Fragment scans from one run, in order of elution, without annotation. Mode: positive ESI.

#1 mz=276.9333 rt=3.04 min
Peak m/z | relative abundance
----- | -----
107.063 | 1535
143.026 | 1867
169.935 | 1452
211.073 | 1452
213.818 | 1535
216.970 | 2365
234.949 | 9999
235.955 | 1701
252.959 | 7968
257.966 | 2863

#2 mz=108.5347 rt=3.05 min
Peak m/z | relative abundance
----- | -----
87.002 | 9999
90.946 | 2639
95.010 | 2917
95.985 | 3750
96.003 | 3610
103.994 | 3056

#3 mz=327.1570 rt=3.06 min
Peak m/z | relative abundance
----- | -----
181.067 | 4597
191.942 | 5000
205.050 | 3649
221.114 | 4732
229.089 | 3515
230.087 | 4461
239.070 | 7031
241.052 | 5271
271.097 | 9999
291.086 | 4190

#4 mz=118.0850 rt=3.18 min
Peak m/z | relative abundance
----- | -----
96.996 | 694
113.960 | 631
118.084 | 9999

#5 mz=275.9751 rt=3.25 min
Peak m/z | relative abundance
----- | -----
99.987 | 1043
198.957 | 2313
201.865 | 1361
216.945 | 1769
216.968 | 1678
229.089 | 998
229.992 | 1043
234.951 | 9999
252.961 | 3061
257.965 | 4602

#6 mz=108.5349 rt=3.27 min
Peak m/z | relative abundance
----- | -----
87.002 | 989
98.512 | 9999

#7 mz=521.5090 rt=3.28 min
Peak m/z | relative abundance
----- | -----
136.014 | 1604
257.040 | 1745
398.903 | 1839
417.228 | 2123
498.505 | 4480
498.974 | 2264
499.494 | 1792
504.789 | 1698
507.500 | 9999
518.999 | 1510

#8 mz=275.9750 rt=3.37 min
Peak m/z | relative abundance
----- | -----
99.984 | 1634
198.954 | 1828
213.919 | 1284
216.940 | 1245
234.949 | 9999
252.955 | 2296
253.022 | 1712
253.966 | 1362
257.963 | 4162
275.973 | 1985

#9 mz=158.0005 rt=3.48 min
Peak m/z | relative abundance
----- | -----
95.085 | 1528
106.991 | 4953
125.004 | 1435
132.007 | 1250
133.979 | 6850
135.945 | 1296
137.026 | 1482
140.925 | 1296
142.984 | 9999
158.001 | 5834

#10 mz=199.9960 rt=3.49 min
Peak m/z | relative abundance
----- | -----
84.960 | 2423
104.059 | 2345
114.970 | 2813
128.948 | 2656
152.996 | 2656
173.050 | 3360
175.972 | 3906
176.012 | 9999
176.977 | 4689
178.989 | 3283

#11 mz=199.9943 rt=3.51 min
Peak m/z | relative abundance
----- | -----
125.004 | 1202
159.018 | 1545
174.967 | 2146
175.975 | 1931
176.011 | 2661
176.974 | 2531
193.984 | 1288
194.054 | 1159
194.957 | 1459
199.996 | 9999

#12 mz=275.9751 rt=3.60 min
Peak m/z | relative abundance
----- | -----
77.037 | 1213
198.927 | 1835
217.941 | 1065
229.994 | 2573
234.949 | 9999
236.966 | 947
252.961 | 3698
254.957 | 1183
259.969 | 976
275.976 | 1124

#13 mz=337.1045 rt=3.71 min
Peak m/z | relative abundance
----- | -----
218.908 | 590
231.927 | 793
284.853 | 590
294.914 | 2563
308.905 | 975
312.072 | 703
312.928 | 1157
317.940 | 635
332.928 | 726
337.103 | 9999

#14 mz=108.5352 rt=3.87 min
Peak m/z | relative abundance
----- | -----
86.007 | 3733
87.003 | 9999
95.994 | 3200
99.012 | 3733
104.035 | 4533
105.014 | 3200
105.040 | 3867

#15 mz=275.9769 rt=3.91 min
Peak m/z | relative abundance
----- | -----
117.997 | 915
168.972 | 880
229.991 | 2780
230.923 | 1549
233.071 | 986
234.948 | 9999
242.788 | 1162
252.960 | 5737
257.967 | 5000
272.914 | 1021

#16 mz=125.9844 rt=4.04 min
Peak m/z | relative abundance
----- | -----
84.958 | 9999
102.971 | 2433
116.071 | 760

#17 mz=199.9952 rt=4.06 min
Peak m/z | relative abundance
----- | -----
117.954 | 874
158.004 | 3203
158.968 | 2007
174.987 | 1262
176.011 | 3366
176.979 | 4108
178.098 | 906
194.990 | 2362
197.056 | 1715
199.995 | 9999

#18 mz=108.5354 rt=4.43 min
Peak m/z | relative abundance
----- | -----
86.006 | 934
87.001 | 1346
87.505 | 769
96.008 | 1566
96.481 | 1263
97.514 | 549
98.511 | 9999

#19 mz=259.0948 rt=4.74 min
Peak m/z | relative abundance
----- | -----
181.977 | 611
203.069 | 669
205.050 | 1316
217.083 | 635
227.071 | 987
229.048 | 1809
234.948 | 1433
236.942 | 799
252.951 | 1633
259.092 | 9999

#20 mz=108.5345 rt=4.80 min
Peak m/z | relative abundance
----- | -----
87.004 | 1510
93.520 | 916
96.006 | 1186
97.676 | 404
98.511 | 9999
106.539 | 862

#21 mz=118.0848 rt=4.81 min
Peak m/z | relative abundance
----- | -----
76.924 | 588
118.085 | 9999

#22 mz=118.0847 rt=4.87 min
Peak m/z | relative abundance
----- | -----
105.511 | 1087
115.196 | 616
115.505 | 1268
118.085 | 9999

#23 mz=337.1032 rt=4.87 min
Peak m/z | relative abundance
----- | -----
167.002 | 756
175.075 | 1048
198.075 | 659
221.096 | 781
242.911 | 781
278.902 | 975
307.904 | 1000
308.906 | 951
314.927 | 951
337.103 | 9999

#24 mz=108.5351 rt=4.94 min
Peak m/z | relative abundance
----- | -----
86.941 | 4506
96.009 | 9999
105.016 | 5912

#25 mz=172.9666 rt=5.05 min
Peak m/z | relative abundance
----- | -----
84.958 | 1266
113.031 | 1428
131.928 | 653
133.971 | 1551
144.943 | 1224
149.939 | 939
149.975 | 612
150.012 | 9999
151.013 | 1061
161.036 | 2612

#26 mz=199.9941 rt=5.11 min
Peak m/z | relative abundance
----- | -----
110.021 | 1416
158.969 | 2103
167.035 | 1545
175.967 | 4548
176.010 | 2274
176.044 | 2790
176.981 | 4677
185.045 | 3432
194.980 | 2016
199.994 | 9999

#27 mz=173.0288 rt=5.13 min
Peak m/z | relative abundance
----- | -----
78.997 | 1089
84.954 | 1206
99.019 | 895
111.043 | 934
122.018 | 856
125.989 | 1012
132.004 | 2140
149.936 | 1478
150.014 | 9999
152.195 | 1089

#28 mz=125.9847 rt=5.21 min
Peak m/z | relative abundance
----- | -----
84.959 | 9999
102.971 | 2353
103.973 | 823
114.021 | 765
115.988 | 647
120.973 | 735

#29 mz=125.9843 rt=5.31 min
Peak m/z | relative abundance
----- | -----
84.960 | 9999
90.017 | 1452
90.951 | 1494
102.038 | 1286
102.970 | 3071
105.071 | 788
111.995 | 1452
116.035 | 1618
120.962 | 1079
125.985 | 1826

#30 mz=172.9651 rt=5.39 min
Peak m/z | relative abundance
----- | -----
88.949 | 1136
122.016 | 1182
125.984 | 1909
133.041 | 1227
142.983 | 1045
145.039 | 954
150.011 | 9999
161.040 | 1727
161.989 | 1455
162.013 | 1000

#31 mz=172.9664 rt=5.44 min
Peak m/z | relative abundance
----- | -----
130.907 | 603
132.900 | 674
143.993 | 1454
149.013 | 1205
150.014 | 9999
156.968 | 1772
170.024 | 709

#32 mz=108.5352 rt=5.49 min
Peak m/z | relative abundance
----- | -----
87.004 | 4211
90.904 | 3156
95.008 | 3156
96.009 | 9999
105.012 | 4384

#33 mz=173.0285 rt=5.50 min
Peak m/z | relative abundance
----- | -----
106.013 | 827
131.011 | 2293
132.002 | 1015
143.994 | 639
148.025 | 1015
150.013 | 9999
150.149 | 1165
151.022 | 1316
161.998 | 827
167.930 | 601

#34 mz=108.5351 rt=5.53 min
Peak m/z | relative abundance
----- | -----
79.018 | 8568
87.004 | 9711
96.004 | 7143
97.008 | 9428
97.028 | 9999
106.998 | 6572

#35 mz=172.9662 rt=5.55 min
Peak m/z | relative abundance
----- | -----
84.960 | 572
125.982 | 673
127.976 | 909
132.001 | 808
138.952 | 640
148.015 | 943
150.013 | 9999
151.015 | 707
153.027 | 943
156.955 | 741

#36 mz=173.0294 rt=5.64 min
Peak m/z | relative abundance
----- | -----
84.956 | 972
104.009 | 1133
113.030 | 1538
122.015 | 1255
126.996 | 931
132.001 | 3401
149.019 | 2429
150.012 | 9999
151.017 | 1133
161.030 | 1700

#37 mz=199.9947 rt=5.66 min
Peak m/z | relative abundance
----- | -----
134.941 | 918
158.000 | 2656
164.993 | 1049
168.054 | 820
175.971 | 4033
176.012 | 1639
176.973 | 1377
185.048 | 885
198.093 | 984
199.996 | 9999

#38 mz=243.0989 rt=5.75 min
Peak m/z | relative abundance
----- | -----
131.050 | 1645
155.084 | 1070
183.079 | 1070
189.050 | 1605
202.047 | 1193
203.916 | 1770
226.059 | 1111
230.929 | 1070
240.933 | 1070
243.102 | 9999

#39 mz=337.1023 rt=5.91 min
Peak m/z | relative abundance
----- | -----
178.931 | 847
260.918 | 683
267.915 | 710
269.917 | 1147
279.878 | 710
294.911 | 1066
298.044 | 929
307.895 | 820
312.927 | 2021
337.101 | 9999

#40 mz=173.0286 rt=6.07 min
Peak m/z | relative abundance
----- | -----
117.010 | 798
125.987 | 1146
131.931 | 1111
143.957 | 1180
149.019 | 972
150.014 | 9999
151.969 | 1042
153.031 | 833
156.935 | 833
170.003 | 1146

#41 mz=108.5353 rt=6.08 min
Peak m/z | relative abundance
----- | -----
87.002 | 5170
96.006 | 9999
105.027 | 5170
107.018 | 5864

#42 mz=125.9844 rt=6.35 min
Peak m/z | relative abundance
----- | -----
84.959 | 9999
102.968 | 1089
109.029 | 557
125.986 | 484

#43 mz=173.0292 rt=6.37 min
Peak m/z | relative abundance
----- | -----
78.990 | 1111
120.976 | 1435
122.018 | 2176
132.004 | 1296
137.013 | 1203
143.979 | 2871
149.942 | 1203
150.014 | 9999
161.089 | 1852
162.008 | 1065

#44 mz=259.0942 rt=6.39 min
Peak m/z | relative abundance
----- | -----
201.051 | 978
205.048 | 1123
217.051 | 960
225.947 | 924
229.048 | 2861
234.949 | 1177
244.068 | 1322
248.907 | 724
252.948 | 2754
259.093 | 9999

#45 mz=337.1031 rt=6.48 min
Peak m/z | relative abundance
----- | -----
90.974 | 1250
158.912 | 976
180.083 | 1640
269.915 | 937
289.893 | 1094
291.863 | 1094
312.898 | 898
326.907 | 1055
330.931 | 1250
337.100 | 9999

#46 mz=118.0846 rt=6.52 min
Peak m/z | relative abundance
----- | -----
76.024 | 672
113.963 | 448
118.084 | 9999

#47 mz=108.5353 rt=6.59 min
Peak m/z | relative abundance
----- | -----
77.996 | 8124
87.003 | 9999
95.008 | 5937
97.028 | 9687
99.007 | 8437
105.014 | 8437

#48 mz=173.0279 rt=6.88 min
Peak m/z | relative abundance
----- | -----
84.957 | 888
102.970 | 1274
124.978 | 1621
130.071 | 772
132.004 | 2470
134.074 | 810
150.013 | 9999
151.935 | 1042
161.035 | 1428
173.025 | 926

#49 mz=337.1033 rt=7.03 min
Peak m/z | relative abundance
----- | -----
82.943 | 969
192.029 | 969
206.885 | 1246
286.884 | 1038
290.902 | 2663
300.949 | 969
309.890 | 969
310.884 | 1072
313.936 | 934
337.103 | 9999

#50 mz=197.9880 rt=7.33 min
Peak m/z | relative abundance
----- | -----
74.965 | 1644
102.968 | 1244
106.993 | 1111
114.964 | 1378
156.958 | 1911
167.038 | 1600
169.070 | 1644
174.969 | 9999
192.984 | 2267
197.985 | 1955

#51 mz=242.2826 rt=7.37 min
Peak m/z | relative abundance
----- | -----
85.101 | 414
131.051 | 141
187.034 | 176
189.047 | 141
193.001 | 167
203.940 | 378
212.908 | 141
219.198 | 264
221.038 | 220
242.281 | 9999

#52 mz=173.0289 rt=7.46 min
Peak m/z | relative abundance
----- | -----
88.014 | 887
104.011 | 846
122.016 | 846
131.986 | 1411
132.002 | 2016
149.936 | 484
150.014 | 9999

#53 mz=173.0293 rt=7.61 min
Peak m/z | relative abundance
----- | -----
84.958 | 756
130.042 | 1100
131.016 | 928
131.927 | 928
131.999 | 997
148.014 | 619
150.013 | 9999
156.957 | 756
161.036 | 997

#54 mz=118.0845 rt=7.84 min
Peak m/z | relative abundance
----- | -----
96.019 | 643
118.085 | 9999

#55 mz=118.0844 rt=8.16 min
Peak m/z | relative abundance
----- | -----
115.999 | 286
118.084 | 9999

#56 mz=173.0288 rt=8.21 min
Peak m/z | relative abundance
----- | -----
102.971 | 1305
130.964 | 1208
131.999 | 1063
149.956 | 821
150.013 | 9999
150.995 | 531
152.024 | 1643

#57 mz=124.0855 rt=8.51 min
Peak m/z | relative abundance
----- | -----
84.961 | 1597
88.019 | 813
100.031 | 843
102.968 | 693
115.963 | 482
124.084 | 9999

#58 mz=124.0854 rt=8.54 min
Peak m/z | relative abundance
----- | -----
84.946 | 355
91.029 | 532
107.056 | 237
115.965 | 612
124.086 | 9999

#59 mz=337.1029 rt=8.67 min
Peak m/z | relative abundance
----- | -----
140.067 | 1379
176.913 | 1164
283.943 | 1034
298.887 | 1293
304.895 | 1207
309.881 | 1337
322.993 | 991
323.895 | 1164
335.121 | 1207
337.104 | 9999

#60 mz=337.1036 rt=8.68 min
Peak m/z | relative abundance
----- | -----
154.019 | 993
223.204 | 993
254.877 | 1986
279.910 | 922
290.905 | 1028
293.047 | 958
299.905 | 1809
310.385 | 993
310.908 | 1028
337.103 | 9999

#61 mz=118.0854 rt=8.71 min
Peak m/z | relative abundance
----- | -----
116.968 | 450
117.957 | 1194
118.050 | 1418
118.085 | 9999
118.124 | 1103

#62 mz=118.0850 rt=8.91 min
Peak m/z | relative abundance
----- | -----
74.927 | 536
76.932 | 459
96.996 | 663
104.936 | 867
112.958 | 1122
116.004 | 663
118.084 | 9999

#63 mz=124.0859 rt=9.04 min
Peak m/z | relative abundance
----- | -----
84.957 | 1181
88.024 | 1470
113.962 | 499
115.964 | 472
124.085 | 9999

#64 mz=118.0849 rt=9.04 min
Peak m/z | relative abundance
----- | -----
76.931 | 534
98.960 | 674
116.026 | 590
118.085 | 9999

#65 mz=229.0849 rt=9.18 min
Peak m/z | relative abundance
----- | -----
159.043 | 1950
163.967 | 898
173.061 | 959
185.041 | 991
199.029 | 1733
201.059 | 1022
206.971 | 1053
213.053 | 2322
217.164 | 929
229.089 | 9999

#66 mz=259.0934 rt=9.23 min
Peak m/z | relative abundance
----- | -----
189.053 | 1280
205.047 | 1733
209.952 | 1120
217.052 | 1227
229.053 | 2320
234.938 | 1200
252.947 | 1600
253.947 | 1306
254.944 | 1333
259.096 | 9999

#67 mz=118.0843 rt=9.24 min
Peak m/z | relative abundance
----- | -----
95.090 | 771
118.085 | 9999

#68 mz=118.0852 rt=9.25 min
Peak m/z | relative abundance
----- | -----
96.993 | 484
118.085 | 9999

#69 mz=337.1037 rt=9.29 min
Peak m/z | relative abundance
----- | -----
200.942 | 1792
252.217 | 1415
254.169 | 1226
265.013 | 1179
299.893 | 2500
308.908 | 2170
324.107 | 1981
328.802 | 1604
335.213 | 1179
337.103 | 9999

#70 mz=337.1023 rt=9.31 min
Peak m/z | relative abundance
----- | -----
222.889 | 1605
288.899 | 1522
294.315 | 1029
308.900 | 1605
309.909 | 1317
311.940 | 1070
312.015 | 1152
314.908 | 1111
322.385 | 1029
337.098 | 9999

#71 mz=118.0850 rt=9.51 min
Peak m/z | relative abundance
----- | -----
75.056 | 641
93.034 | 1077
118.084 | 9999

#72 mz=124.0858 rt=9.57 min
Peak m/z | relative abundance
----- | -----
88.024 | 609
100.035 | 478
101.911 | 461
102.971 | 363
124.084 | 9999

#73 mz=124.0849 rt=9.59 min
Peak m/z | relative abundance
----- | -----
79.007 | 557
83.059 | 605
84.960 | 605
113.039 | 1089
124.086 | 9999

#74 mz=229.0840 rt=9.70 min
Peak m/z | relative abundance
----- | -----
169.052 | 1438
175.035 | 1601
181.949 | 1405
186.914 | 817
186.985 | 1863
187.958 | 1144
208.062 | 1144
211.121 | 1111
213.048 | 915
229.083 | 9999

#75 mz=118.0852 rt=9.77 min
Peak m/z | relative abundance
----- | -----
76.926 | 377
118.083 | 9999

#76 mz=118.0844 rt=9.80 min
Peak m/z | relative abundance
----- | -----
96.990 | 378
118.086 | 9999

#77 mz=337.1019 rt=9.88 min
Peak m/z | relative abundance
----- | -----
172.056 | 1268
294.358 | 1045
300.902 | 1045
306.886 | 1194
307.371 | 1194
310.854 | 1119
310.917 | 1082
314.906 | 1231
328.878 | 1157
337.102 | 9999

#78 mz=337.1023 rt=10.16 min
Peak m/z | relative abundance
----- | -----
116.970 | 1459
189.021 | 1330
208.998 | 1116
240.095 | 1116
308.900 | 2617
311.876 | 1030
321.899 | 1159
334.924 | 1073
335.223 | 1459
337.103 | 9999

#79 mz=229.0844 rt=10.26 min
Peak m/z | relative abundance
----- | -----
147.947 | 1129
175.038 | 1371
181.972 | 806
186.954 | 1169
189.055 | 1169
199.036 | 806
204.973 | 1451
208.119 | 927
213.093 | 846
229.083 | 9999

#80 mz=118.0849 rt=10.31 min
Peak m/z | relative abundance
----- | -----
76.927 | 221
96.992 | 290
118.085 | 9999

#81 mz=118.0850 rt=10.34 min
Peak m/z | relative abundance
----- | -----
78.987 | 485
90.947 | 530
95.949 | 574
118.086 | 9999

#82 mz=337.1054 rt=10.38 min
Peak m/z | relative abundance
----- | -----
83.023 | 1362
139.888 | 860
165.055 | 825
214.900 | 1075
252.880 | 860
289.852 | 896
291.035 | 968
308.904 | 1039
316.884 | 896
337.103 | 9999

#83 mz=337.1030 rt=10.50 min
Peak m/z | relative abundance
----- | -----
190.904 | 1161
195.069 | 1027
215.986 | 1205
277.966 | 1428
295.115 | 1116
310.383 | 1161
310.813 | 1161
325.837 | 1027
332.816 | 1027
337.104 | 9999

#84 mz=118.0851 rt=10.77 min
Peak m/z | relative abundance
----- | -----
76.933 | 830
96.992 | 1119
111.015 | 1227
113.025 | 758
118.084 | 9999

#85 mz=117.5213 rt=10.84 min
Peak m/z | relative abundance
----- | -----
105.022 | 9999

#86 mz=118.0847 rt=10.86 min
Peak m/z | relative abundance
----- | -----
116.970 | 1357
117.075 | 1214
117.960 | 1687
118.085 | 9999

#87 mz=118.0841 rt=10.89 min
Peak m/z | relative abundance
----- | -----
76.931 | 400
106.017 | 428
115.962 | 229
118.084 | 9999

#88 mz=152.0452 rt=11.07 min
Peak m/z | relative abundance
----- | -----
111.066 | 1457
134.091 | 1105
141.957 | 1557
152.045 | 9999

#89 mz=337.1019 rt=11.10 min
Peak m/z | relative abundance
----- | -----
209.046 | 1025
233.900 | 1355
257.083 | 1025
263.090 | 1062
272.827 | 879
290.855 | 952
319.233 | 879
329.870 | 879
330.884 | 1099
337.099 | 9999

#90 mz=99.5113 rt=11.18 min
Peak m/z | relative abundance
----- | -----
80.032 | 3667
88.004 | 3667
89.003 | 5497
97.004 | 9999
98.001 | 5668

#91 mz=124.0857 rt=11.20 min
Peak m/z | relative abundance
----- | -----
107.042 | 59
115.964 | 118
124.085 | 9999

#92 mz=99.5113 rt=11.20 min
Peak m/z | relative abundance
----- | -----
86.507 | 4262
88.005 | 8525
97.011 | 4592
98.010 | 6230
99.513 | 9999

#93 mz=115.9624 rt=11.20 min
Peak m/z | relative abundance
----- | -----
92.950 | 1296
115.963 | 9999

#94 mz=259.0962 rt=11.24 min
Peak m/z | relative abundance
----- | -----
90.977 | 909
144.979 | 870
212.866 | 909
213.052 | 870
218.911 | 1186
229.058 | 1225
229.923 | 1067
235.894 | 1501
244.077 | 1462
259.093 | 9999

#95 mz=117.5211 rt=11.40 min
Peak m/z | relative abundance
----- | -----
94.945 | 9999
114.951 | 6363

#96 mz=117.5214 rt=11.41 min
Peak m/z | relative abundance
----- | -----
76.930 | 9999
93.947 | 9129
94.942 | 5217

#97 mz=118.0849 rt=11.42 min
Peak m/z | relative abundance
----- | -----
94.941 | 608
97.008 | 329
102.055 | 557
111.021 | 405
118.084 | 9999

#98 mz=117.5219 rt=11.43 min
Peak m/z | relative abundance
----- | -----
94.941 | 9999

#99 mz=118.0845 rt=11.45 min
Peak m/z | relative abundance
----- | -----
76.932 | 385
89.004 | 473
94.943 | 315
111.938 | 350
115.962 | 368
118.085 | 9999

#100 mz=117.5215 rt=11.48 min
Peak m/z | relative abundance
----- | -----
76.931 | 7242
105.021 | 9999

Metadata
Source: Citrus sinensis
Acquired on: maXis 4G
Preparation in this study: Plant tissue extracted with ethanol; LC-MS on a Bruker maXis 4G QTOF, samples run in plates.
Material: Budwood
Genotype: rootstock: Cleopatra Mandarin
Hlb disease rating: 3
Strain: Temple
Title: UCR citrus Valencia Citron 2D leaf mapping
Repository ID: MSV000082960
